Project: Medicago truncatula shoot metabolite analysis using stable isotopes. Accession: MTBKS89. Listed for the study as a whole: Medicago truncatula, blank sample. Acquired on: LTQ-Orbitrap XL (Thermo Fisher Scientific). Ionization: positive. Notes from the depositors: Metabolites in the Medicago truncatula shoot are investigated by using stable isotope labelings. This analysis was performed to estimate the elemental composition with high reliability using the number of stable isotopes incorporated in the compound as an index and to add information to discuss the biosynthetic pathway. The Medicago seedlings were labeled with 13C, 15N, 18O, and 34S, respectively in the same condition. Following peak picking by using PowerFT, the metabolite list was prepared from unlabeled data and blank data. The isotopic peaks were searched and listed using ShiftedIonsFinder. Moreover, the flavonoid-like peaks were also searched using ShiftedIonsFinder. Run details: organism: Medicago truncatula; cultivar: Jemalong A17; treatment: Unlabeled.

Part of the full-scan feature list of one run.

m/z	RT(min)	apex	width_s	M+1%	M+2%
662.376	35.25	1.2e5	12	36	-
986.570	35.29	5.9e5	12	56	18
941.512	35.29	3.0e5	10	52	15
963.494	35.29	1.0e5	12	51	-
842.528	35.37	1.2e5	12	47	-
436.310	35.41	1.1e5	201	21	-
116.107	35.49	3.1e5	55	7	-
1112.602	35.53	4.4e5	16	59	21
432.239	35.61	9.9e4	12	21	-
167.013	35.68	4.7e5	33	6	-
125.986	35.76	3.0e5	382	-	-
199.181	35.80	2.4e5	14	13	-
629.262	35.80	1.6e5	14	34	-
1084.608	35.84	1.4e5	12	61	19
123.847	36.08	5.1e5	19	-	-
273.254	36.08	1.0e5	22	15	-
123.958	36.12	3.2e5	19	-	-
118.840	36.12	1.8e5	10	-	-
1142.649	36.16	2.0e5	17	65	23
124.070	36.16	1.3e5	17	-	-
118.952	36.16	1.1e5	15	-	-
300.217	36.20	1.1e5	15	18	-
418.299	36.41	1.8e5	43	-	-
748.477	36.41	1.5e5	98	45	11
922.481	36.61	2.3e5	12	52	-
522.357	36.65	1.5e5	38	29	-
622.417	36.65	9.9e4	12	34	13
699.358	36.91	2.2e5	11	32	-
694.402	36.91	1.2e5	11	33	-
249.207	36.91	1.2e5	19	17	-
795.337	36.97	4.3e5	9	48	14
432.225	36.97	2.0e5	10	40	-
404.208	37.00	6.6e5	10	24	2
425.137	37.00	1.8e5	12	26	-
811.311	37.00	1.7e5	9	37	-
432.229	37.02	2.6e5	12	30	-
445.234	37.02	1.6e5	16	26	-
1098.623	37.15	2.5e5	15	62	21
1084.608	37.15	1.7e5	13	62	18
974.607	37.30	1.4e5	12	52	17
549.081	37.50	1.2e5	14	-	-
1155.560	37.53	6.8e5	14	60	22
1177.543	37.53	3.4e5	14	62	22
392.265	37.53	1.5e5	19	23	-
133.402	37.53	1.4e5	14	-	-
699.358	37.61	1.1e5	12	33	-
167.013	37.69	3.8e5	235	-	-
432.239	37.77	4.4e5	14	27	-
968.560	38.08	5.2e5	14	55	18
923.502	38.08	3.6e5	14	53	14
599.411	38.08	3.6e5	18	42	8
945.484	38.08	1.1e5	14	54	-
364.322	38.20	4.2e5	9	22	-
615.406	38.23	1.0e5	15	40	-
476.278	38.27	5.6e5	11	26	-
330.337	38.27	2.8e5	11	24	-
372.145	38.38	9.7e4	11	-	-
446.312	38.48	1.0e5	13	22	-
358.296	38.60	1.0e5	39	22	-
412.234	38.75	2.4e5	12	19	-
464.287	38.75	1.3e5	254	27	-
281.296	38.83	1.9e5	12	-	-
476.279	38.94	2.8e5	14	24	-
313.108	38.94	1.1e5	12	19	-
724.449	39.02	1.2e5	12	41	-
583.416	39.02	1.1e5	28	45	-
599.411	39.21	1.3e5	23	41	10
600.360	39.33	5.2e5	11	29	5
554.318	39.59	1.1e5	36	27	-
374.291	39.59	1.1e5	334	-	-
522.357	39.74	1.6e5	34	28	-
231.153	39.82	9.9e4	11	-	-
315.087	39.85	2.2e5	11	18	-
480.282	40.00	2.2e5	20	22	-
468.318	40.15	1.1e5	24	27	-
662.441	40.19	3.8e5	33	39	8
404.320	40.41	2.9e5	343	-	-
636.425	40.44	3.7e5	62	35	7
430.317	40.48	1.1e5	13	23	-
406.245	40.59	1.2e5	17	21	-
480.310	40.62	1.3e5	69	-	-
343.267	40.69	1.2e5	51	22	-
406.336	40.69	9.9e4	229	25	-
500.276	40.79	9.9e4	12	28	-
653.460	40.89	2.2e5	19	36	7
590.391	40.89	1.5e5	19	32	-
678.436	41.08	9.6e4	34	42	-
412.307	41.19	1.3e5	15	29	-
342.337	41.19	1.0e5	10	22	-
497.312	41.22	2.2e5	10	32	-
537.305	41.22	1.8e5	10	34	-
532.349	41.22	1.7e5	12	32	-
524.372	41.49	1.7e5	47	-	-
314.342	41.49	1.7e5	11	22	-
478.294	41.56	5.9e5	14	25	-
420.260	41.56	1.3e5	76	22	-
440.411	41.59	1.2e5	10	25	-
374.364	41.66	5.8e5	12	23	-
372.275	41.69	1.4e5	12	20	-
326.379	41.79	4.3e5	12	21	-
309.327	41.79	1.0e5	10	-	-
560.381	41.83	6.7e5	13	33	5
537.305	41.83	1.2e5	13	30	-
532.349	41.83	1.1e5	13	26	-
353.269	41.83	1.0e5	13	21	-
526.360	42.04	1.1e5	25	27	-
540.282	42.11	1.4e5	15	26	-
170.097	42.22	1.1e5	13	-	-
213.149	42.25	5.4e5	15	13	-
181.123	42.25	1.1e5	15	-	-
880.593	42.36	3.7e5	550	-	-
440.229	42.42	2.1e5	12	23	-
341.251	42.48	1.1e5	172	17	-
133.061	42.51	1.5e5	681	-	-
881.597	42.55	1.9e5	541	-	-
520.356	42.61	6.1e5	65	32	-
414.322	43.05	1.4e5	14	27	-
354.265	43.05	1.1e5	10	15	-
400.380	43.33	1.0e5	12	20	-
717.528	43.53	9.8e4	491	-	-
876.533	43.60	1.0e5	14	51	17
772.477	43.63	2.8e5	28	48	12
562.396	43.77	9.8e4	10	25	-
716.524	43.83	2.2e5	494	-	-
780.555	44.20	3.1e5	527	-	-
608.393	44.20	1.4e5	33	33	-
742.540	44.39	3.5e5	471	-	-
468.442	44.42	2.3e5	10	34	-
768.577	44.42	1.0e5	482	-	-
480.310	44.42	1.0e5	18	24	-
743.543	44.81	1.6e5	469	-	-
781.558	44.81	1.5e5	477	-	-
342.301	44.85	9.7e4	27	22	-
660.425	45.04	3.7e5	34	37	-
718.540	45.21	2.1e5	528	-	-
969.544	45.21	1.4e5	12	54	16
790.561	45.28	1.8e5	563	-	-
365.269	45.28	1.5e5	14	23	-
835.535	45.31	1.9e5	303	-	-
575.505	45.34	1.5e5	294	-	-
568.459	45.37	1.2e5	12	28	-
468.391	45.69	9.9e4	13	26	-
341.317	45.72	1.5e5	24	21	-
424.364	45.81	1.1e5	12	25	-
820.595	45.87	1.5e5	43	-	-
985.658	45.87	1.2e5	43	19	-
730.540	45.87	1.1e5	507	-	-
380.338	45.96	1.1e5	12	20	-
786.493	45.99	5.7e5	34	47	11
601.427	45.99	2.0e5	82	46	-
734.580	46.07	1.1e5	58	48	13
520.341	46.41	5.4e5	28	29	4
673.482	46.41	1.6e5	261	-	-
759.611	46.44	2.9e5	48	45	14
697.482	46.47	2.4e5	272	43	-
736.535	46.47	9.7e4	41	44	-
550.281	46.51	2.7e5	9	37	-
774.372	46.63	1.6e5	13	43	-
109.183	46.72	1.9e5	11	-	-
106.619	47.00	9.9e4	70	-	-
109.183	47.06	4.5e5	19	-	-
488.273	47.08	1.2e5	53	61	-
106.069	47.11	1.9e5	61	-	-
106.180	47.11	1.1e5	61	-	-
937.591	47.14	6.8e5	53	-	-
335.259	47.14	4.4e5	53	25	-
820.595	47.14	3.7e5	49	56	15
939.597	47.14	1.2e5	51	25	-
109.183	47.17	4.9e5	37	-	-
109.295	47.17	2.9e5	57	-	-
711.498	47.17	1.4e5	302	48	13
596.477	47.22	2.0e5	51	22	-
784.589	47.28	3.5e5	522	56	-
654.511	47.28	2.2e5	51	52	-
760.578	47.31	4.3e5	471	-	-
814.634	47.31	1.4e5	445	-	-
595.474	47.34	4.8e5	53	-	-
938.594	47.34	3.7e5	55	-	-
796.595	47.34	1.1e5	86	54	15
686.522	47.42	1.1e5	36	43	-
279.160	47.45	1.1e5	13	-	-
305.172	47.48	1.2e5	16	16	-
764.545	47.70	1.6e5	544	-	-
864.549	47.70	1.1e5	13	52	-
774.371	47.95	1.6e5	13	43	-
632.417	48.05	1.3e5	12	41	-
880.593	48.12	1.3e5	79	45	14
343.333	48.15	1.9e5	12	25	-
654.350	48.29	2.5e5	13	36	-
327.272	48.29	1.8e5	424	-	-
482.312	48.32	1.4e5	36	-	-
686.449	48.32	1.3e5	30	38	-
714.481	48.36	4.1e5	30	41	10
691.404	48.36	2.0e5	28	34	9
763.606	48.43	1.1e5	30	41	-
226.160	48.47	1.8e5	11	19	-
718.550	48.50	2.2e5	28	44	15
638.441	48.57	5.5e5	36	38	7
674.319	48.57	3.8e5	11	35	8
660.425	48.75	3.0e5	23	36	7
